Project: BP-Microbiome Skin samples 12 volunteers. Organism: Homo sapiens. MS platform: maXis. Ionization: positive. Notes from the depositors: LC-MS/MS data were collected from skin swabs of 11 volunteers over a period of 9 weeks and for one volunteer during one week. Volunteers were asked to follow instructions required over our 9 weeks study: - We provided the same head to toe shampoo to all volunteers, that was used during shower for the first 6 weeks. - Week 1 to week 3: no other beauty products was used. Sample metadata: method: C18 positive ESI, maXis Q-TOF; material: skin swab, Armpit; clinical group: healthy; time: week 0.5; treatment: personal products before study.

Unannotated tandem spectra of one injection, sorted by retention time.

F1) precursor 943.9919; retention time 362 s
- 207.0982/31%
- 257.1801/32%
- 317.8333/41%
- 375.2637/32%
- 445.2791/42%
- 473.3439/34%
- 495.2162/31%
- 633.3376/30%
- 847.5365/36%
- 943.9788/100%

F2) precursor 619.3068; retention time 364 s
- 126.0357/16%
- 239.0885/13%
- 296.1815/13%
- 325.2047/15%
- 341.1955/12%
- 438.8340/12%
- 444.1722/15%
- 448.7802/13%
- 499.3629/15%
- 619.3127/100%

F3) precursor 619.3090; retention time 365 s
- 121.1036/14%
- 155.1030/14%
- 170.9680/14%
- 328.8897/16%
- 364.2737/16%
- 425.1908/16%
- 499.3603/32%
- 569.0727/14%
- 608.0502/15%
- 619.3096/100%

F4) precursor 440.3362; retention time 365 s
- 162.1229/27%
- 171.0096/22%
- 177.1231/27%
- 251.1711/25%
- 304.8971/23%
- 359.1281/25%
- 385.3079/24%
- 396.6797/28%
- 422.1751/26%
- 440.3387/100%

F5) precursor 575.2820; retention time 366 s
- 124.9912/28%
- 125.0957/30%
- 166.0982/33%
- 276.8029/36%
- 294.9204/28%
- 337.2814/29%
- 357.3672/30%
- 369.3604/28%
- 525.2324/27%
- 575.2812/100%

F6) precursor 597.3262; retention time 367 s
- 149.0942/11%
- 205.1234/17%
- 395.8885/11%
- 447.1229/12%
- 512.8046/14%
- 513.4260/13%
- 517.3704/100%
- 518.3638/42%
- 519.2079/14%
- 531.2675/15%

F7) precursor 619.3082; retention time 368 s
- 81.0326/18%
- 113.0619/20%
- 151.0815/18%
- 177.1146/18%
- 337.2742/19%
- 345.2395/15%
- 365.1432/18%
- 379.1440/15%
- 500.3258/15%
- 619.3117/100%

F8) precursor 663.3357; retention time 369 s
- 110.1031/15%
- 121.1036/18%
- 305.1819/16%
- 405.2781/15%
- 443.3349/19%
- 457.2291/18%
- 546.2261/14%
- 563.4058/14%
- 581.3690/16%
- 663.3381/100%

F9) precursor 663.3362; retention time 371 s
- 146.0922/29%
- 210.1102/29%
- 227.1998/28%
- 296.8732/28%
- 308.7939/31%
- 309.1329/29%
- 443.2848/33%
- 543.3830/44%
- 618.7840/30%
- 663.3397/100%

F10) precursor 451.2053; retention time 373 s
- 193.1820/21%
- 240.0495/17%
- 257.1771/38%
- 289.2334/17%
- 327.0682/17%
- 345.2350/19%
- 355.2796/100%
- 356.2845/43%
- 435.2415/29%
- 451.2021/31%

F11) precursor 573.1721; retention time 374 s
- 175.1024/11%
- 197.0138/8%
- 222.7876/10%
- 233.0745/13%
- 295.2314/8%
- 301.2289/11%
- 343.1190/8%
- 457.2216/11%
- 571.3041/9%
- 573.1757/100%

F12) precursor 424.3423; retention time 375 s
- 85.0615/5%
- 105.0701/4%
- 139.1157/4%
- 144.1036/5%
- 248.7887/4%
- 257.2344/5%
- 320.9173/5%
- 322.3102/49%
- 323.3140/12%
- 424.3444/100%

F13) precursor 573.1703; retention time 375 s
- 255.2328/30%
- 391.2978/30%
- 439.2134/33%
- 445.2290/33%
- 450.8381/32%
- 457.2289/31%
- 495.3847/54%
- 503.2473/31%
- 566.7991/31%
- 573.1724/100%

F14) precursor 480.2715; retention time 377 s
- 140.0669/8%
- 175.0945/5%
- 205.0180/5%
- 365.1365/12%
- 398.4913/6%
- 399.3074/100%
- 400.3116/30%
- 401.3138/10%
- 436.2353/5%
- 469.3518/5%

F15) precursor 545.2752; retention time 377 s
- 167.1041/15%
- 211.2182/24%
- 283.1764/28%
- 388.9535/17%
- 425.3214/20%
- 465.3688/41%
- 466.3747/18%
- 486.1934/16%
- 495.2249/16%
- 545.2739/100%

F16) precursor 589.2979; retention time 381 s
- 97.1006/28%
- 133.0837/37%
- 347.1813/22%
- 365.1438/26%
- 371.1675/23%
- 373.2100/22%
- 476.8623/22%
- 537.1943/23%
- 586.3307/24%
- 589.3005/100%

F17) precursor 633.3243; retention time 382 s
- 207.1095/11%
- 257.0748/11%
- 343.1554/13%
- 365.1390/11%
- 387.3200/10%
- 497.1112/10%
- 513.3682/14%
- 554.4266/14%
- 625.4374/12%
- 633.3259/100%

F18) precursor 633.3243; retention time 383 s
- 133.0860/11%
- 169.0163/10%
- 265.1026/9%
- 283.1260/9%
- 323.1895/10%
- 425.2932/9%
- 513.3799/18%
- 514.3687/10%
- 553.4363/12%
- 633.3231/100%

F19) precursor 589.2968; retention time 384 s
- 144.9985/17%
- 219.0555/12%
- 222.0758/15%
- 239.1600/15%
- 446.1940/11%
- 464.2405/12%
- 509.4031/28%
- 566.6093/12%
- 585.3828/12%
- 589.2982/100%

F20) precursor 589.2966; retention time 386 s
- 133.0849/27%
- 147.0791/21%
- 169.1275/23%
- 271.2679/28%
- 291.2247/24%
- 381.9945/24%
- 469.3567/21%
- 509.3485/24%
- 509.4033/48%
- 589.2984/100%

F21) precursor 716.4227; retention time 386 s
- 133.0905/8%
- 337.8039/9%
- 363.7808/9%
- 371.1858/9%
- 456.3703/8%
- 619.4401/100%
- 619.5410/9%
- 620.4440/26%
- 621.4442/10%
- 683.9599/9%

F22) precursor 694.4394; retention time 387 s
- 90.9768/28%
- 97.1125/33%
- 108.0746/32%
- 125.1336/31%
- 133.0859/43%
- 231.1402/34%
- 371.2008/35%
- 614.4909/100%
- 615.4857/61%
- 616.4881/32%

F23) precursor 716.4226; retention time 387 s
- 124.0773/17%
- 177.1093/19%
- 371.1633/71%
- 456.3720/15%
- 608.3745/15%
- 615.4865/24%
- 619.4420/100%
- 620.4431/56%
- 671.3850/17%
- 713.4059/16%

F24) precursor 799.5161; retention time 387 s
- 177.1102/52%
- 203.0616/35%
- 359.3169/33%
- 391.2665/40%
- 685.5067/49%
- 686.7863/43%
- 702.5340/100%
- 703.5381/49%
- 722.3648/39%
- 797.4686/36%

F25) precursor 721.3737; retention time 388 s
- 124.0861/9%
- 138.0648/9%
- 441.2655/11%
- 535.8087/9%
- 601.4282/24%
- 620.4302/16%
- 621.4509/12%
- 641.4725/10%
- 719.3329/11%
- 721.3748/100%

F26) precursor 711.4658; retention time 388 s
- 89.0567/38%
- 131.0733/35%
- 133.0915/40%
- 177.1111/46%
- 421.3629/37%
- 597.4537/41%
- 614.4825/100%
- 615.4911/40%
- 679.4649/36%
- 691.4094/35%

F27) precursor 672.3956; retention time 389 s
- 221.1349/18%
- 233.0668/15%
- 277.0975/14%
- 279.2261/14%
- 373.1565/13%
- 575.4134/100%
- 576.4194/52%
- 577.4187/14%
- 578.4202/15%
- 630.7440/14%

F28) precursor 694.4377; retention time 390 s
- 122.0989/34%
- 135.0818/32%
- 166.0854/42%
- 177.1159/32%
- 315.2868/43%
- 417.2717/35%
- 495.2341/43%
- 614.4872/100%
- 615.4843/57%
- 639.4158/34%

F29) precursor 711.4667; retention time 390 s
- 127.0735/22%
- 133.0838/23%
- 168.0718/22%
- 207.0525/22%
- 415.2518/22%
- 614.4852/100%
- 615.4899/39%
- 616.4891/28%
- 619.4401/31%
- 627.3585/22%

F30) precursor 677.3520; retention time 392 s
- 169.0939/25%
- 372.9491/24%
- 374.2478/30%
- 429.3083/25%
- 475.2360/29%
- 491.3385/25%
- 596.6678/23%
- 634.3488/24%
- 639.4360/24%
- 677.3483/100%
